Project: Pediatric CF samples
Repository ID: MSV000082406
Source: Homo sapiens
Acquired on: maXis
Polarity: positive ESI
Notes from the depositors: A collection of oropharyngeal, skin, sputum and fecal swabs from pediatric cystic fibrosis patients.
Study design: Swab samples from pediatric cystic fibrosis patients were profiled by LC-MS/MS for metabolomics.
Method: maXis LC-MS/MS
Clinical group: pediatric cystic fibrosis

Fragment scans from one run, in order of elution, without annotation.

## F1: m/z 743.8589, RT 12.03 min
(99.0805,57)
(117.0878,100)
(157.1233,64)
(175.1320,73)
(186.1232,47)
(233.1736,93)
(244.1614,77)
(447.2898,72)
(505.3431,57)
(621.4163,53)
(679.4620,72)
(737.5079,65)
(741.5704,60)
(741.5999,77)

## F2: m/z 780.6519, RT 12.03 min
(85.1007,10)
(133.0815,7)
(184.0694,8)
(197.1616,8)
(221.1178,8)
(255.2305,100)
(256.2357,20)
(283.2607,13)
(443.2771,7)
(498.3413,8)
(777.5962,20)
(778.5975,7)
(778.6476,10)
(780.6494,31)

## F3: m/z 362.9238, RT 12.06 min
(90.9774,23)
(91.0556,9)
(103.0742,4)
(105.0329,57)
(106.0322,7)
(151.0937,6)
(163.0746,100)
(164.0781,7)
(182.8926,5)
(314.2088,4)
(360.2460,4)
(361.2424,5)

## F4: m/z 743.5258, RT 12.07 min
(117.0904,75)
(157.1211,34)
(175.1328,74)
(233.1740,81)
(389.2566,37)
(409.2681,53)
(438.2847,42)
(447.2910,54)
(505.3364,39)
(563.3726,41)
(621.4086,71)
(679.4526,36)
(737.5042,48)
(741.5797,100)

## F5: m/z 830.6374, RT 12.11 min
(128.1501,16)
(215.1603,25)
(255.2320,29)
(283.2573,15)
(307.2591,15)
(547.4493,16)
(548.4288,22)
(549.4360,16)
(659.5069,17)
(827.5848,25)
(827.6479,30)
(828.5916,20)
(828.6362,19)
(830.6458,100)

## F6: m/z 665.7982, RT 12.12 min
(117.0892,4)
(157.1227,3)
(175.1328,11)
(215.1417,3)
(291.2155,4)
(365.1338,6)
(409.2619,8)
(445.2769,4)
(447.2848,7)
(503.3085,3)
(561.3583,3)
(563.3701,4)
(622.4167,3)
(663.5488,100)

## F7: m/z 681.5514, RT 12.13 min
(147.1181,3)
(151.1125,3)
(283.2547,4)
(284.2675,2)
(337.1012,44)
(338.1067,7)
(365.1324,100)
(366.1360,18)
(367.1364,3)
(389.2458,2)
(397.2686,16)
(398.2694,4)
(679.5490,8)
(681.5610,17)

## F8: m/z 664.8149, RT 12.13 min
(117.0903,100)
(175.1301,49)
(233.1734,64)
(310.2838,39)
(365.1397,59)
(438.2921,39)
(447.2890,75)
(503.3233,52)
(505.3358,47)
(511.4098,72)
(561.3554,47)
(563.3798,41)
(621.4107,47)
(662.5234,54)

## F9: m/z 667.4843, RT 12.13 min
(117.0903,13)
(175.1266,11)
(325.1907,16)
(365.1395,14)
(385.2323,10)
(389.2489,11)
(438.2888,12)
(447.2932,14)
(511.4076,30)
(563.3722,20)
(621.3993,11)
(663.5469,18)
(664.5549,100)
(665.5615,64)

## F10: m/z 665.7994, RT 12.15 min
(117.0888,4)
(175.1343,13)
(233.1737,8)
(234.1752,4)
(291.2143,4)
(365.1350,9)
(389.2569,5)
(409.2629,5)
(445.2773,4)
(447.2952,8)
(505.3340,6)
(511.4114,13)
(621.4161,7)
(663.5523,100)

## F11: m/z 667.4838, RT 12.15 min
(175.1314,21)
(227.1387,13)
(365.1347,26)
(389.2497,18)
(409.2585,17)
(438.7843,13)
(447.2932,24)
(505.3307,25)
(511.4071,27)
(563.3790,21)
(621.4331,19)
(663.5533,21)
(664.5554,100)
(665.5554,72)

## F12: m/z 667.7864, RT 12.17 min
(157.1251,18)
(175.1326,17)
(215.1438,16)
(380.2442,16)
(389.2552,24)
(409.2607,25)
(447.2892,24)
(505.3328,32)
(511.4163,22)
(563.3755,25)
(621.4197,21)
(664.5556,100)
(665.5565,80)
(667.7892,56)

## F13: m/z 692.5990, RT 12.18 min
(131.0746,11)
(145.1070,16)
(234.1269,11)
(255.2309,100)
(256.2334,37)
(281.2420,13)
(283.2630,18)
(383.2153,28)
(438.3433,12)
(633.5076,13)
(667.4730,11)
(690.5094,13)
(690.5623,14)
(692.5910,25)

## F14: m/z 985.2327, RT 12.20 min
(117.0893,44)
(157.1209,63)
(175.1302,57)
(215.1590,48)
(233.1713,64)
(244.1602,51)
(291.2130,43)
(349.2688,38)
(389.2684,35)
(732.5421,36)
(848.6256,34)
(982.7294,42)
(982.8014,34)
(985.2430,100)

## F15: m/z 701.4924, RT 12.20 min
(105.1330,12)
(309.2769,100)
(310.2818,19)
(331.2363,10)
(387.2388,14)
(403.2496,10)
(447.4586,12)
(631.4548,16)
(633.5124,83)
(634.4955,25)
(635.5175,14)
(697.5480,16)
(698.5718,27)
(699.5544,30)

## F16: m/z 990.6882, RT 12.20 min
(175.1333,34)
(215.1455,27)
(233.1708,41)
(244.1665,26)
(264.1808,24)
(389.2633,22)
(563.3782,27)
(621.4308,32)
(987.2120,31)
(987.7108,100)
(988.1980,74)
(988.6968,39)
(989.1780,38)
(990.6968,81)

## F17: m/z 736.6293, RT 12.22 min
(117.0929,10)
(175.1338,5)
(255.2316,100)
(256.2351,19)
(283.2592,16)
(284.2635,9)
(297.2742,13)
(298.2834,7)
(299.2528,7)
(455.3152,5)
(602.5141,10)
(603.5101,5)
(733.5980,9)
(734.5997,6)

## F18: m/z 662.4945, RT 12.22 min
(117.0927,25)
(175.1310,46)
(186.1240,23)
(233.1737,35)
(291.2153,21)
(309.2774,41)
(310.2796,44)
(311.2907,29)
(389.2492,26)
(447.2937,39)
(563.3796,18)
(621.4178,23)
(659.5216,100)
(660.5266,71)

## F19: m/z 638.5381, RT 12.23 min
(162.0850,8)
(179.0696,10)
(206.1332,8)
(259.1682,8)
(301.1393,9)
(315.0990,7)
(325.1903,12)
(329.2503,9)
(337.1048,24)
(389.1658,23)
(634.5184,7)
(635.5262,11)
(636.5215,20)
(638.5377,100)

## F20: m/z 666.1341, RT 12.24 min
(117.0908,21)
(157.1212,10)
(175.1319,16)
(233.1711,16)
(291.2141,11)
(389.2480,12)
(409.2657,8)
(438.2835,11)
(447.2925,22)
(505.3296,27)
(563.3818,13)
(621.4146,17)
(663.5541,100)
(664.5581,52)

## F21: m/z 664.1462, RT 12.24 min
(117.0898,53)
(157.1214,27)
(175.1329,100)
(233.1742,54)
(291.2123,30)
(389.2495,27)
(409.2694,18)
(438.2864,25)
(447.2939,35)
(505.3315,64)
(525.3555,25)
(563.3730,23)
(621.4139,29)
(661.5165,23)

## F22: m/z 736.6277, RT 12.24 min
(184.0721,3)
(233.1725,5)
(241.2216,3)
(255.2310,100)
(256.2326,16)
(283.2668,10)
(297.2719,3)
(298.2793,3)
(424.3636,3)
(453.2837,4)
(602.5095,6)
(733.5611,6)
(734.6280,4)
(736.6309,5)

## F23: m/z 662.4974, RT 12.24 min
(115.0749,28)
(117.0914,41)
(157.1230,28)
(175.1327,74)
(233.1744,58)
(291.2169,24)
(309.2776,39)
(310.2829,50)
(311.2902,26)
(447.2933,27)
(505.3293,36)
(563.3792,32)
(659.5223,100)
(660.5258,76)

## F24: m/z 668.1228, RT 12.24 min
(233.1745,57)
(325.1915,38)
(365.1345,47)
(389.2525,90)
(409.2625,55)
(438.7875,37)
(447.2919,72)
(505.3311,42)
(563.3759,58)
(621.4268,49)
(664.5573,69)
(665.5585,94)
(666.5654,50)
(668.1241,100)

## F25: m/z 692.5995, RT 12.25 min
(157.1252,5)
(164.0806,6)
(226.9523,10)
(255.2295,100)
(256.2297,17)
(283.2642,25)
(297.2758,18)
(383.2230,6)
(385.2379,6)
(488.0197,5)
(633.5019,7)
(634.5184,7)
(689.5360,6)
(690.5667,6)

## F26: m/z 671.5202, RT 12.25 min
(263.1276,19)
(361.2298,9)
(386.2346,10)
(387.2506,100)
(388.2493,11)
(602.5026,13)
(603.5178,13)
(667.7787,73)
(668.1230,45)
(668.4558,42)
(668.5014,19)
(668.7980,9)
(669.5180,16)
(671.5212,47)

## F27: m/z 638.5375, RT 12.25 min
(195.0981,14)
(239.1994,13)
(259.1666,13)
(283.2607,23)
(295.1857,13)
(325.1911,32)
(327.1866,20)
(329.2485,15)
(337.1068,13)
(365.1387,13)
(389.1689,24)
(635.5131,37)
(636.5218,19)
(638.5421,100)

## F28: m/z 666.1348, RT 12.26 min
(117.0920,18)
(157.1237,15)
(175.1322,31)
(186.1212,14)
(233.1724,14)
(389.2493,12)
(447.2904,26)
(496.3283,10)
(505.3300,25)
(506.3362,10)
(563.3755,20)
(621.4183,15)
(663.5527,100)
(664.5544,63)

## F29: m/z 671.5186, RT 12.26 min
(281.1350,14)
(313.2089,10)
(339.3156,11)
(361.2315,11)
(387.2472,100)
(388.2515,39)
(389.2235,16)
(563.3742,11)
(667.4395,15)
(667.7843,55)
(668.1207,43)
(668.4516,26)
(669.5236,17)
(671.5194,43)

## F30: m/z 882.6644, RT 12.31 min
(95.0837,8)
(117.1100,8)
(179.1749,9)
(283.2574,10)
(288.1239,7)
(311.2919,13)
(329.1842,7)
(525.3408,9)
(546.3601,9)
(879.6531,16)
(879.7037,19)
(880.6656,17)
(880.7437,14)
(882.6611,100)

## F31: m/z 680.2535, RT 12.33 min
(226.9541,3)
(283.2612,3)
(337.1036,40)
(338.1076,10)
(365.1339,100)
(366.1385,23)
(367.1418,4)
(677.5922,3)

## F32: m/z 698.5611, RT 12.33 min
(215.0182,15)
(309.2767,31)
(387.2522,21)
(389.2281,15)
(401.2299,21)
(411.2439,16)
(523.4799,14)
(633.5002,29)
(634.5128,20)
(695.5243,14)
(695.5823,33)
(696.5206,18)
(696.5894,21)
(698.5600,100)

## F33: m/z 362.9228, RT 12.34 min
(90.9784,23)
(105.0330,94)
(106.0427,9)
(149.0534,8)
(158.9615,12)
(163.0338,11)
(163.0756,100)
(164.0766,19)
(173.0677,8)
(226.9405,8)
(243.0975,21)
(262.1144,9)
(306.2130,13)
(361.1954,11)

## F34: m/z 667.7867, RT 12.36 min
(117.0919,14)
(175.1323,24)
(186.1227,19)
(233.1734,28)
(244.1648,15)
(273.1901,19)
(389.2496,17)
(438.2848,20)
(447.2943,30)
(505.3312,26)
(563.3737,21)
(621.4156,23)
(665.5667,21)
(667.7886,100)

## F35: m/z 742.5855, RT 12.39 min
(117.0900,22)
(122.0664,10)
(197.1204,10)
(243.2048,11)
(292.2179,13)
(307.2647,13)
(397.3816,13)
(411.3673,16)
(441.3101,11)
(505.3214,10)
(563.3828,10)
(739.5740,21)
(739.6494,14)
(742.5881,100)

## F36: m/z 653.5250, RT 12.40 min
(337.1026,100)
(338.1086,19)
(339.1077,4)
(343.2244,4)
(367.2238,2)
(369.2385,3)
(651.5106,3)
(651.5606,7)
(653.5232,31)

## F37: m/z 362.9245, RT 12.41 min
(90.9766,35)
(91.0547,9)
(105.0337,100)
(106.0357,16)
(163.0507,10)
(163.0747,100)
(164.0780,15)
(165.0765,10)
(213.1309,8)
(226.9610,10)
(243.1083,12)
(325.2007,8)
(361.2398,15)

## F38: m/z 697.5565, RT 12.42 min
(189.1667,3)
(255.2337,6)
(256.2307,4)
(337.0948,3)
(383.2175,3)
(385.2332,4)
(387.2397,3)
(560.4980,8)
(680.6160,3)
(693.5911,3)
(694.5839,3)
(695.4822,5)
(695.5753,13)
(697.5571,100)

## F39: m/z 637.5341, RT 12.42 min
(111.1169,6)
(158.9635,9)
(217.1594,6)
(283.2614,11)
(325.1920,15)
(325.2226,11)
(337.1017,14)
(412.8269,6)
(485.3917,6)
(526.8827,8)
(635.4528,8)
(635.5085,16)
(635.5605,10)
(637.5336,100)

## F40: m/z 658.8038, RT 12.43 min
(175.1316,60)
(233.1745,49)
(283.2612,56)
(291.2151,39)
(309.2748,100)
(310.2783,98)
(311.2924,94)
(343.2269,25)
(355.2846,24)
(459.3625,28)
(505.3260,25)
(563.3744,32)
(655.5325,62)
(656.5357,42)

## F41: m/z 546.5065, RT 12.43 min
(105.0671,4)
(133.0959,5)
(227.2037,10)
(276.0461,5)
(283.2618,100)
(284.2638,39)
(285.9323,5)
(335.1295,4)
(337.1053,4)
(346.2822,4)
(375.2454,4)
(485.3441,4)
(527.4031,8)
(543.4514,4)

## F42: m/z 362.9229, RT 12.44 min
(90.9768,19)
(105.0333,100)
(105.0725,12)
(106.0387,9)
(163.0760,63)
(164.0782,42)
(165.0779,18)
(243.0988,39)
(243.2676,8)
(263.2322,7)
(317.2083,7)
(325.3576,7)
(360.2021,8)

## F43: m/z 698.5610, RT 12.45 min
(307.2631,8)
(369.2403,7)
(383.2078,8)
(385.2319,9)
(387.2503,13)
(388.2635,7)
(397.2630,7)
(560.5015,19)
(561.5073,10)
(695.5820,43)
(696.4853,7)
(696.5268,11)
(696.5696,18)
(698.5594,100)

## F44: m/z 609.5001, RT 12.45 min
(111.0789,8)
(137.0969,8)
(149.1351,8)
(159.1141,8)
(217.1912,8)
(283.2578,10)
(299.0589,10)
(299.1543,18)
(312.1913,8)
(381.2750,9)
(395.2709,8)
(607.4767,8)
(607.5354,20)
(609.5020,100)

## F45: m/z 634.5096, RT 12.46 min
(117.0701,8)
(195.1254,9)
(209.0799,15)
(210.1031,8)
(267.1134,8)
(283.2602,100)
(284.2612,18)
(337.1057,10)
(350.2492,12)
(365.1401,10)
(407.2979,8)
(631.4688,9)
(631.4962,9)
(632.5107,11)

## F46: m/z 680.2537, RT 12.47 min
(337.1031,44)
(338.1072,12)
(365.1347,100)
(366.1357,29)
(367.1339,3)
(676.7803,2)
(677.5593,2)

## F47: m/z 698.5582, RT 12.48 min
(207.1367,7)
(243.1369,5)
(317.1832,6)
(361.2420,5)
(383.2209,9)
(413.3032,6)
(560.5024,14)
(561.5042,8)
(633.5211,9)
(665.9573,6)
(695.5097,9)
(695.5795,31)
(696.5622,16)
(698.5621,100)

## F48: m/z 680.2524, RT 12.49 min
(337.1054,40)
(338.1115,9)
(365.1348,100)
(366.1363,34)
(367.1380,4)
(395.2671,3)
(407.3061,3)
(575.4925,2)
(677.6144,2)
(678.5607,2)

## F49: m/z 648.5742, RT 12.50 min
(255.2311,38)
(256.2336,4)
(283.2610,4)
(307.1873,2)
(337.1032,100)
(338.1061,15)

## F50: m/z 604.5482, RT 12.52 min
(104.0083,8)
(117.0511,10)
(123.1211,10)
(133.0950,10)
(183.0982,9)
(243.1011,11)
(255.2305,100)
(256.2291,37)
(261.1108,12)
(275.1617,10)
(283.2643,14)
(309.2844,10)
(365.1423,20)
(366.1263,10)

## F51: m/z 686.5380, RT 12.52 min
(186.1251,17)
(199.1524,18)
(267.8431,17)
(309.2729,31)
(409.7847,18)
(445.2737,22)
(448.3016,27)
(563.3730,20)
(574.3882,17)
(666.6357,28)
(667.4503,18)
(682.5459,20)
(683.5654,46)
(686.5369,100)

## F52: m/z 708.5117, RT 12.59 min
(361.2346,6)
(362.2434,7)
(365.1344,100)
(366.1367,19)
(367.1351,6)
(495.2618,25)
(496.2709,7)
(551.3276,41)
(552.3317,14)
(607.3879,41)
(608.3914,11)
(663.4497,29)
(664.4519,10)
(705.5596,5)

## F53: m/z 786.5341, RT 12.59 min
(123.0915,6)
(124.0869,100)
(125.1039,14)
(233.1811,6)
(307.2622,16)
(345.2053,5)
(397.3768,5)
(445.2321,7)
(503.3417,6)
(657.9105,5)
(716.6090,5)
(783.5984,9)
(784.5485,7)
(784.6079,12)

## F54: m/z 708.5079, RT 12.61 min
(365.1340,100)
(366.1367,19)
(495.2666,37)
(496.2683,11)
(551.3251,78)
(552.3284,18)
(607.3865,93)
(608.3958,35)
(609.3913,11)
(663.4518,66)
(664.4552,23)
(665.4584,11)
(705.5563,12)
(706.5741,8)

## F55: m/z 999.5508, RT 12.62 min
(337.1029,100)
(338.1060,20)
(339.1059,3)
(685.4333,11)
(686.4286,4)

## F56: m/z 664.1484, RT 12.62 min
(383.1389,4)
(439.2024,30)
(440.2046,9)
(447.2894,5)
(495.2651,100)
(496.2652,25)
(497.2740,6)
(551.3260,66)
(552.3301,21)
(563.3661,5)
(607.3848,30)
(608.3958,14)
(621.4173,5)
(661.5288,5)

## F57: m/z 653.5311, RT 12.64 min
(153.0922,3)
(195.1042,3)
(255.2293,5)
(256.2335,5)
(283.2679,2)
(315.1591,2)
(317.1725,4)
(337.1028,100)
(338.1087,19)
(339.1105,4)
(343.2368,2)
(371.2489,3)
(651.5533,6)
(653.5297,78)

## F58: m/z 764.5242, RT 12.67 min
(100.1111,65)
(117.0904,34)
(157.1203,44)
(175.1315,73)
(233.1746,66)
(291.2134,41)
(389.2484,34)
(447.3004,33)
(563.3798,44)
(621.4143,53)
(679.4474,40)
(737.5027,40)
(762.5521,39)
(764.5256,100)

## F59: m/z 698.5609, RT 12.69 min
(81.0677,11)
(165.0936,8)
(211.2038,10)
(265.2512,7)
(282.2845,10)
(283.2546,10)
(307.2622,24)
(337.1073,9)
(385.2444,8)
(387.2399,8)
(389.2246,11)
(695.5788,36)
(696.5365,19)
(698.5632,100)

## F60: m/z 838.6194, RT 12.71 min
(101.0982,38)
(115.0726,47)
(157.1227,54)
(175.1322,93)
(176.1287,53)
(214.1335,39)
(311.2912,56)
(438.2847,64)
(525.8475,42)
(622.4224,41)
(680.6089,40)
(834.7004,50)
(836.6536,65)
(836.7244,100)

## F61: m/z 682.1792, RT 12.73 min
(175.1280,6)
(337.1031,64)
(338.1079,9)
(365.1344,100)
(366.1371,35)
(367.1399,5)
(407.3095,7)
(551.3248,9)
(607.3915,27)
(608.3989,8)
(663.4490,58)
(664.4529,32)
(665.4531,11)
(679.5491,6)

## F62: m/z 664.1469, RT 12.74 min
(233.1771,27)
(365.1318,16)
(379.2513,20)
(439.2048,35)
(447.2943,21)
(495.2647,100)
(496.2701,39)
(496.8268,15)
(551.3307,78)
(552.3324,52)
(563.3741,18)
(607.3847,40)
(608.3891,18)
(661.5472,15)

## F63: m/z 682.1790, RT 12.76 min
(175.1320,9)
(233.1746,9)
(337.1043,51)
(338.1069,18)
(365.1347,100)
(366.1373,30)
(367.1385,8)
(383.3140,7)
(447.2968,8)
(551.3281,9)
(607.3914,19)
(608.3954,7)
(663.4510,33)
(664.4533,26)

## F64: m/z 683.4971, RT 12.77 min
(117.0896,65)
(175.1333,83)
(233.1732,65)
(337.1045,75)
(338.1082,41)
(365.1349,80)
(366.1375,100)
(389.2507,42)
(505.3342,49)
(607.3890,66)
(608.3930,42)
(663.4537,99)
(664.4554,73)
(679.4615,46)

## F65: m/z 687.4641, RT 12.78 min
(117.0899,11)
(175.1336,7)
(233.1719,11)
(380.2413,6)
(390.2538,7)
(447.2887,12)
(505.3372,8)
(563.3762,8)
(583.3906,9)
(621.4207,7)
(679.4583,7)
(685.4367,100)
(685.5339,22)
(687.4659,29)

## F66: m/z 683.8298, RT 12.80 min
(117.0918,89)
(175.1331,81)
(233.1754,89)
(291.2156,47)
(365.1371,59)
(366.1384,100)
(389.2497,47)
(505.3318,43)
(563.3791,42)
(607.3931,42)
(621.4224,75)
(663.4561,68)
(664.4567,48)
(679.4635,54)

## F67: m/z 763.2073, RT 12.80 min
(117.0930,72)
(157.1224,54)
(175.1319,100)
(186.1226,53)
(215.1445,63)
(233.1724,66)
(244.1657,53)
(302.2059,48)
(447.2903,65)
(467.3075,44)
(505.3347,55)
(621.4188,45)
(679.4624,74)
(737.4998,62)

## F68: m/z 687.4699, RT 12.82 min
(117.0901,12)
(157.1224,8)
(273.1831,9)
(389.2497,14)
(409.2664,12)
(438.7813,10)
(447.2894,21)
(467.3033,14)
(496.3245,11)
(505.3365,11)
(621.4199,12)
(679.4690,20)
(685.4355,100)
(685.5262,25)

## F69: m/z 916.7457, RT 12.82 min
(85.0578,6)
(143.1091,13)
(203.1468,6)
(226.9536,9)
(251.1740,7)
(309.2794,100)
(310.2829,13)
(311.2899,8)
(337.1040,7)
(459.3764,9)
(575.4915,6)
(779.5556,6)
(913.6874,11)
(913.7301,12)

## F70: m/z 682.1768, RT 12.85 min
(117.0901,12)
(175.1328,14)
(233.1731,16)
(291.2123,7)
(337.1044,37)
(338.1071,8)
(365.1348,100)
(366.1375,22)
(389.2470,8)
(447.2900,8)
(505.3291,10)
(607.3954,16)
(663.4521,22)
(664.4521,12)

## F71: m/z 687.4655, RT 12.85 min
(117.0919,19)
(175.1312,12)
(389.2488,20)
(447.2874,25)
(496.3229,17)
(505.3380,16)
(525.3460,18)
(545.3661,12)
(621.4156,16)
(679.4648,25)
(680.4595,12)
(685.4345,100)
(685.5324,20)
(687.4636,28)

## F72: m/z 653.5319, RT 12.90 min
(317.1671,3)
(337.1035,100)
(338.1057,20)
(651.5494,7)
(653.5304,23)

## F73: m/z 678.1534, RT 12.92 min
(115.0755,2)
(175.1317,4)
(195.1450,2)
(337.1029,54)
(338.1053,11)
(365.1335,100)
(366.1369,22)
(367.1414,3)
(367.2669,3)
(505.3398,3)
(607.3944,2)
(663.4536,6)
(675.5253,2)
(676.5975,2)

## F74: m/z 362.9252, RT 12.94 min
(105.0335,48)
(151.1178,4)
(158.9447,7)
(158.9653,5)
(163.0757,100)
(164.0786,36)
(172.0650,7)
(209.1453,5)
(243.1061,20)
(251.0482,5)
(269.3036,5)
(319.1635,5)
(361.1860,10)
(361.2253,8)

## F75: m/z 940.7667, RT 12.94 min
(147.1177,10)
(215.1624,7)
(256.2350,7)
(283.2639,100)
(284.2623,7)
(284.2823,9)
(362.9316,7)
(395.3635,7)
(475.3068,7)
(515.3008,7)
(532.4071,7)
(757.5286,7)
(938.7626,8)
(940.7664,27)

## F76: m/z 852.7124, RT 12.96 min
(135.1150,12)
(215.1410,11)
(226.9518,8)
(283.2604,100)
(284.2634,11)
(337.0969,18)
(387.2916,8)
(497.3506,11)
(563.3666,9)
(565.4329,15)
(566.4195,10)
(849.6859,34)
(850.6868,21)
(852.7017,37)

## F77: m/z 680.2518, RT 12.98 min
(115.0753,4)
(117.0899,4)
(175.1318,8)
(233.1716,5)
(291.2153,4)
(337.1042,33)
(338.1093,9)
(365.1346,100)
(366.1387,18)
(367.1461,5)
(447.2902,7)
(505.3331,7)
(563.3728,4)
(621.4146,7)

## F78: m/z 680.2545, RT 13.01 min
(117.0906,7)
(157.1211,7)
(175.1312,6)
(337.1029,42)
(338.1048,10)
(365.1344,100)
(366.1361,30)
(389.2541,5)
(395.2521,5)
(429.2751,5)
(447.2961,10)
(505.3305,7)
(563.3719,11)
(621.4208,9)

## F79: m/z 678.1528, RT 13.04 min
(115.0750,3)
(157.1232,2)
(175.1331,4)
(233.1697,5)
(291.2157,2)
(337.1034,41)
(338.1070,7)
(365.1351,100)
(366.1388,18)
(675.5537,2)
(676.5500,2)

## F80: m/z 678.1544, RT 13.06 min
(117.0919,3)
(175.1320,3)
(226.9495,2)
(233.1738,4)
(337.1028,42)
(338.1061,11)
(365.1342,100)
(366.1373,17)
(662.6047,2)

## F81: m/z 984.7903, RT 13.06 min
(130.0991,5)
(133.0859,6)
(226.9492,12)
(249.1465,5)
(251.1156,5)
(271.2574,7)
(283.2617,100)
(283.3128,5)
(284.2647,10)
(321.2068,6)
(521.6749,5)
(781.5956,5)
(848.6461,6)
(984.7892,26)

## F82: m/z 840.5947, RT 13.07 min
(99.0803,13)
(117.0964,22)
(175.1335,23)
(186.1230,26)
(203.1743,16)
(291.2180,24)
(390.2549,14)
(447.2874,15)
(496.3309,18)
(706.6538,13)
(836.7251,17)
(837.7087,15)
(838.6337,100)
(838.6948,25)

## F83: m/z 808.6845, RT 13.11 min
(121.1017,9)
(133.0846,10)
(175.1410,12)
(184.0702,14)
(239.1572,8)
(283.2609,100)
(284.2662,23)
(383.2357,7)
(423.3044,8)
(551.4233,8)
(625.5157,8)
(805.5818,8)
(805.6076,9)
(806.6219,12)

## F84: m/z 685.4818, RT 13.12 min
(117.0902,61)
(157.1223,42)
(175.1326,75)
(215.1474,41)
(233.1750,81)
(291.2160,52)
(389.2498,63)
(409.2635,63)
(447.2896,100)
(505.3365,58)
(563.3774,46)
(621.4207,44)
(622.4248,40)
(679.4615,77)

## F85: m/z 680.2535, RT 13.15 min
(337.1035,50)
(338.1070,8)
(365.1352,100)
(366.1385,19)
(367.1383,2)
(505.3304,4)
(563.3860,3)
(621.4188,2)

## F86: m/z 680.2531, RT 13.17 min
(175.1349,2)
(337.1034,40)
(338.1058,14)
(365.1340,100)
(366.1380,20)
(367.1346,3)
(447.2908,2)
(563.3754,2)

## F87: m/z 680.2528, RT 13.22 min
(175.1345,3)
(226.9512,4)
(233.1707,3)
(337.1038,48)
(338.1082,15)
(365.1342,100)
(366.1357,25)
(367.1430,3)

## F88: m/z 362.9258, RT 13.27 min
(90.9769,10)
(104.8744,7)
(105.0337,100)
(106.0384,7)
(108.0431,7)
(158.9620,12)
(163.0735,29)
(164.9220,7)
(186.0980,7)
(207.1102,9)
(226.9526,9)
(242.1432,6)
(281.1480,6)
(353.1678,8)

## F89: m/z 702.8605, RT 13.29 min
(86.0954,3)
(125.0974,2)
(126.0865,2)
(163.0770,3)
(184.0722,100)
(185.0751,5)
(226.9513,16)
(279.2653,3)
(337.2718,16)
(339.2836,7)
(362.9211,4)
(364.2586,3)
(365.1357,15)
(564.5255,2)

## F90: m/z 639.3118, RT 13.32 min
(238.9063,6)
(260.0977,6)
(288.9257,6)
(325.1966,100)
(326.1955,16)
(327.2889,6)
(337.1017,42)
(338.1070,9)
(365.1490,7)
(366.1300,5)
(473.7903,6)
(497.1646,5)
(572.5347,5)
(637.5314,6)

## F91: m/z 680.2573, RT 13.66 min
(243.1044,13)
(331.0260,7)
(337.1036,57)
(339.1217,6)
(348.8781,8)
(365.1323,100)
(366.1381,21)
(366.2013,7)
(367.1318,10)
(498.9518,7)
(553.2040,7)
(584.7117,8)
(638.7012,7)
(653.1354,6)

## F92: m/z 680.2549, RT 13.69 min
(105.0333,8)
(150.0642,5)
(151.0151,5)
(337.1013,45)
(338.1150,24)
(365.1349,100)
(365.1932,5)
(366.1353,16)
(366.2048,5)
(400.9887,6)
(438.8104,4)
(456.7796,5)
(577.6923,5)
(582.3156,5)

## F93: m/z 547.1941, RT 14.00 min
(115.9579,7)
(149.0495,7)
(181.9841,7)
(207.1419,6)
(215.0207,10)
(233.0773,10)
(337.1040,100)
(338.1024,33)
(350.8478,7)
(375.0625,6)
(391.0399,10)
(482.7979,6)
(506.7823,5)
(526.7745,7)
